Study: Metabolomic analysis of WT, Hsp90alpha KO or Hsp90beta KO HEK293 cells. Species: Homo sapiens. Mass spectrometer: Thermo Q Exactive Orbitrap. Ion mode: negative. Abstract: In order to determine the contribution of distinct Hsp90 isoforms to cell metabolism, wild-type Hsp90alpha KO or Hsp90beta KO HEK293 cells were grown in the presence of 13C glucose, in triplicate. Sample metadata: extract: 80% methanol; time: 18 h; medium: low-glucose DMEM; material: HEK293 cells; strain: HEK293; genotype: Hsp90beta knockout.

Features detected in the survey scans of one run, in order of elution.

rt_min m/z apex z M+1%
10.05 402.005 5.7e4 - -
10.05 255.077 5.0e4 - -
10.05 107.053 4.3e4 - -
10.05 87.045 3.9e4 - -
10.05 436.113 3.9e4 - -
10.05 135.945 3.8e4 - -
10.05 113.061 3.3e4 - -
10.07 418.000 1.8e5 - -
10.07 79.957 1.4e5 - -
10.07 328.962 9.1e4 - -
10.07 221.984 8.5e4 - -
10.07 127.004 7.8e4 - -
10.07 527.088 7.8e4 - -
10.07 292.036 6.3e4 - -
10.07 517.055 5.8e4 - -
10.07 192.036 4.6e4 - -
10.07 150.019 4.5e4 - -
10.07 169.025 3.5e4 - -
10.07 128.030 3.2e4 - -
10.09 279.077 3.4e5 - -
10.09 310.091 3.2e5 - -
10.09 411.138 1.9e5 - -
10.09 505.106 1.5e5 - -
10.09 130.042 1.4e5 - -
10.09 286.978 1.2e5 - -
10.09 630.126 9.7e4 - -
10.09 405.118 8.7e4 - -
10.09 543.016 8.6e4 - -
10.09 168.030 6.8e4 - -
10.09 431.090 5.3e4 - -
10.09 335.095 4.7e4 - -
10.09 396.006 4.7e4 - -
10.09 331.000 4.6e4 - -
10.09 163.040 3.4e4 - -
10.11 521.033 4.2e5 - -
10.11 149.045 3.6e5 - -
10.11 94.990 3.0e5 - -
10.11 466.123 3.0e5 - -
10.11 245.114 2.3e5 - -
10.11 396.018 1.8e5 - -
10.11 646.054 1.7e5 - -
10.11 374.036 1.6e5 - -
10.11 218.078 1.0e5 - -
10.11 170.997 7.7e4 - -
10.11 184.061 7.3e4 - -
10.11 292.058 6.8e4 - -
10.11 347.075 5.7e4 - -
10.11 523.029 5.7e4 - -
10.11 119.030 5.2e4 - -
10.11 100.040 4.1e4 - -
10.13 624.071 4.0e5 1 19
10.13 167.021 3.6e5 - -
10.13 211.001 3.4e5 - -
10.13 749.093 3.3e5 1 27
10.13 190.072 3.0e5 - -
10.13 222.047 2.5e5 - -
10.13 874.113 2.1e5 1 38
10.13 156.025 2.1e5 - -
10.13 202.072 2.0e5 - -
10.13 92.928 1.9e5 - -
10.13 136.892 1.8e5 - -
10.13 124.000 1.7e5 - -
10.13 771.075 1.5e5 - -
10.13 123.998 1.4e5 - -
10.13 205.082 1.4e5 - -
10.13 232.065 1.3e5 - -
10.13 363.097 1.2e5 - -
10.13 173.082 1.2e5 - -
10.13 237.124 1.1e5 - -
10.13 192.051 1.1e5 - -
10.13 107.225 1.0e5 - -
10.13 243.099 9.5e4 - -
10.13 896.096 9.4e4 - -
10.13 230.103 9.2e4 - -
10.13 213.008 8.4e4 - -
10.13 182.059 8.2e4 - -
10.13 257.072 7.7e4 - -
10.13 135.895 7.4e4 - -
10.13 360.087 7.4e4 - -
10.13 401.130 6.8e4 - -
10.13 195.051 6.8e4 - -
10.13 305.045 6.3e4 - -
10.13 140.072 5.9e4 - -
10.13 188.056 5.6e4 - -
10.13 217.048 4.4e4 - -
10.13 186.113 3.3e4 - -
10.15 306.076 5.3e5 - -
10.15 154.028 4.7e5 - -
10.15 168.036 4.0e5 - -
10.15 347.103 2.9e5 - -
10.15 110.008 2.1e5 - -
10.15 305.064 1.9e5 - -
10.15 143.989 1.7e5 - -
10.15 256.113 1.2e5 - -
10.15 198.017 1.1e5 - -
10.15 191.020 9.1e4 - -
10.15 110.976 8.6e4 - -
10.15 250.020 8.4e4 - -
10.15 435.173 7.8e4 - -
10.15 165.019 7.7e4 - -
